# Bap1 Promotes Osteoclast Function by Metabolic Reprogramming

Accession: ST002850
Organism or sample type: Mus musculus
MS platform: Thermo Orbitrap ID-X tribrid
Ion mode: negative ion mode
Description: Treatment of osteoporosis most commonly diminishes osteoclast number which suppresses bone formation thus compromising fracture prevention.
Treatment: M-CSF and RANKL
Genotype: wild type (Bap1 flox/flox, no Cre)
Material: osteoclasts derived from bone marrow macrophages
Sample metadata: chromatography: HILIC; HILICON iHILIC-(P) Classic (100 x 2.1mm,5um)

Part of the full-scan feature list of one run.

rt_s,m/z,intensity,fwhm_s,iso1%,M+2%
396,280.036,4.9e3,9,-,-
396,221.985,3.4e3,7,-,-
396,326.990,2.6e3,7,-,-
396,496.245,2.1e3,9,-,-
396,378.013,1.9e3,11,-,-
397,196.895,2.6e4,18,-,-
397,216.929,1.8e4,16,-,-
397,174.947,1.5e4,18,-,-
397,488.880,1.2e4,9,-,-
397,314.906,1.0e4,9,-,-
397,405.094,8.7e3,7,-,-
397,334.880,8.6e3,7,-,-
397,412.884,8.6e3,13,-,-
397,412.881,8.6e3,13,-,-
397,198.918,8.4e3,9,-,-
397,610.795,8.2e3,13,-,-
397,96.962,6.8e3,13,-,-
397,507.983,6.5e3,7,-,-
397,225.099,5.2e3,9,-,-
397,140.977,4.6e3,16,-,-
397,510.858,4.2e3,11,-,-
397,439.088,3.7e3,9,-,-
397,608.839,3.3e3,15,-,-
397,308.058,2.9e3,18,-,-
397,197.895,2.7e3,15,-,-
397,73.232,1.7e3,9,-,-
397,96.999,1.7e3,13,-,-
397,97.256,1.5e3,11,-,-
399,512.826,1.3e4,13,-,-
399,194.952,1.2e4,11,-,-
399,488.875,1.1e4,9,-,-
399,610.803,1.1e4,13,-,-
399,194.953,7.9e3,11,-,-
399,586.857,7.7e3,9,-,-
399,132.946,5.6e3,13,-,-
399,414.846,4.5e3,13,-,-
399,176.941,3.4e3,7,-,-
399,194.938,2.8e3,13,-,-
399,496.867,2.8e3,11,-,-
399,392.905,2.6e3,9,-,-
399,194.956,2.5e3,9,-,-
399,644.901,2.4e3,9,-,-
399,439.083,2.3e3,9,-,-
399,96.684,1.5e3,13,-,-
401,390.899,3.2e4,13,-,-
401,78.961,8.5e3,11,-,-
401,586.848,3.9e3,9,-,-
401,194.957,2.0e3,7,-,-
401,558.067,2.0e3,11,-,-
401,139.980,1.9e3,9,-,-
403,512.820,8.4e3,15,-,-
403,414.848,4.2e3,7,-,-
403,78.961,2.9e3,11,-,-
403,331.056,2.0e3,7,-,-
403,274.152,1.7e3,24,-,-
405,233.078,2.1e4,9,-,-
405,503.251,1.2e4,9,-,-
405,118.951,9.0e3,20,-,-
405,314.906,6.8e3,9,-,-
405,429.060,6.5e3,9,-,-
405,176.934,5.8e3,14,-,-
405,287.173,4.8e3,13,-,-
405,530.472,4.6e3,11,-,-
405,165.019,4.3e3,13,-,-
405,704.055,3.6e3,9,-,-
405,487.103,3.0e3,9,-,-
405,273.038,2.9e3,9,-,-
405,96.976,2.1e3,9,-,-
406,302.534,3.0e4,7,20,-
406,163.025,2.2e4,9,-,-
406,607.073,1.6e4,11,31,-
406,67.342,7.3e3,7,-,-
406,254.914,7.2e3,22,-,-
406,334.881,6.9e3,11,-,-
406,246.146,5.5e3,11,-,-
406,180.952,5.2e3,22,-,-
406,67.343,4.2e3,9,-,-
406,530.720,3.4e3,7,63,-
406,136.962,3.4e3,20,-,-
406,347.040,3.2e3,9,-,-
406,530.216,3.2e3,11,-,-
406,67.342,2.2e3,11,-,-
406,405.983,2.1e3,7,-,-
408,210.029,1.5e4,9,-,-
408,230.991,8.6e3,9,-,-
408,481.058,7.8e3,9,43,-
408,503.244,7.3e3,11,-,-
408,346.056,7.2e3,11,-,-
408,341.194,2.9e3,11,-,-
408,496.205,2.2e3,9,-,-
408,331.174,1.7e3,13,-,-
410,260.089,4.7e3,13,-,-
410,275.022,3.9e3,7,-,-
410,219.062,3.1e3,15,-,-
410,323.030,2.7e3,13,-,-
410,246.547,1.6e3,13,-,-
410,635.301,1.5e3,11,-,-
412,133.017,1.7e4,11,-,-
412,333.059,1.6e4,15,16,-
412,516.206,5.6e3,11,-,-
412,140.015,4.4e3,7,-,-
412,321.064,3.3e3,9,-,-
412,222.062,2.4e3,13,-,-
412,219.978,1.8e3,11,-,-
412,494.100,1.8e3,11,-,-
412,225.062,1.5e3,9,-,-
414,237.989,3.8e4,9,-,-
414,333.059,2.8e4,7,9,-
414,99.020,1.4e4,13,-,-
414,516.200,1.3e4,13,61,-
414,516.456,1.2e4,7,-,-
414,313.189,1.1e4,11,-,-
414,161.045,9.7e3,15,-,-
414,711.121,8.5e3,7,-,-
414,711.111,7.1e3,9,-,-
414,281.031,5.7e3,9,-,-
414,688.610,5.7e3,11,122,-
414,239.077,5.4e3,11,-,-
414,412.962,4.7e3,7,-,-
414,228.063,3.7e3,11,-,-
414,68.127,3.2e3,9,-,-
414,277.033,3.0e3,13,-,-
414,161.994,3.0e3,13,-,-
414,335.965,2.9e3,11,-,-
414,280.104,2.4e3,7,-,-
414,297.956,1.5e3,13,-,-
416,306.067,1.1e4,9,-,-
416,133.018,9.8e3,13,-,-
416,80.965,7.6e3,20,-,-
416,152.986,7.1e3,13,-,-
416,290.088,6.0e3,9,-,-
416,133.018,5.6e3,11,-,-
416,68.128,4.6e3,9,-,-
416,140.015,3.8e3,11,-,-
416,259.971,3.2e3,17,-,-
416,71.014,3.2e3,15,-,-
416,246.073,2.6e3,13,-,-
416,635.125,2.4e3,9,-,-
416,635.116,2.1e3,7,-,-
416,223.994,1.6e3,11,-,-
416,231.028,1.5e3,11,-,-
417,324.529,1.8e4,7,-,-
417,420.022,1.3e4,9,-,-
417,236.988,7.2e3,13,-,-
417,68.127,5.4e3,11,-,-
417,203.067,4.0e3,9,-,-
417,426.161,3.7e3,13,-,-
417,325.031,3.5e3,7,-,-
417,325.077,3.3e3,11,-,-
417,650.064,3.1e3,9,-,-
417,432.209,2.5e3,9,-,-
417,235.992,2.1e3,7,-,-
417,323.041,2.0e3,7,-,-
417,133.052,1.9e3,30,-,-
419,128.035,3.6e4,83,-,-
419,244.142,2.3e4,11,7,-
419,266.034,2.0e4,11,9,-
419,99.020,1.8e4,7,-,-
419,344.026,2.8e3,11,-,-
419,326.066,2.3e3,9,-,-
419,160.518,2.2e3,7,-,-
419,188.056,2.1e3,13,-,-
421,390.098,2.3e3,7,-,-
421,238.117,2.2e3,9,-,-
421,252.102,1.7e3,8,-,-
421,282.157,1.7e3,13,-,-
421,314.965,1.6e3,11,-,-
423,95.980,1.3e4,13,-,-
423,144.975,8.1e3,19,-,-
423,603.272,4.4e3,9,-,-
423,308.044,3.8e3,11,-,-
423,105.019,2.7e3,11,-,-
423,314.112,2.4e3,9,-,-
423,362.050,2.3e3,8,-,-
423,172.145,2.1e3,7,-,-
425,495.101,2.9e4,13,36,-
425,430.206,2.4e4,11,14,-
425,166.054,2.4e4,30,-,-
425,189.052,2.2e4,8,-,-
425,155.002,1.5e4,28,-,-
425,251.041,1.3e4,11,-,-
425,236.023,7.9e3,11,-,-
425,390.199,5.4e3,11,-,-
425,746.278,4.0e3,9,-,-
425,329.732,3.7e3,8,-,-
425,145.062,2.7e3,21,-,-
425,360.141,2.5e3,9,-,-
425,241.012,2.4e3,9,-,-
425,431.226,2.2e3,17,-,-
425,475.228,2.0e3,9,-,-
425,259.119,1.6e3,36,-,-
425,158.046,1.5e3,21,-,-
427,99.020,2.1e4,9,-,-
427,100.986,1.6e4,22,-,-
427,174.957,1.3e4,28,-,-
427,87.009,1.1e4,17,-,-
427,96.977,7.9e3,26,-,-
427,480.567,4.7e3,11,73,-
427,303.167,3.2e3,13,-,-
427,242.151,2.0e3,17,-,-
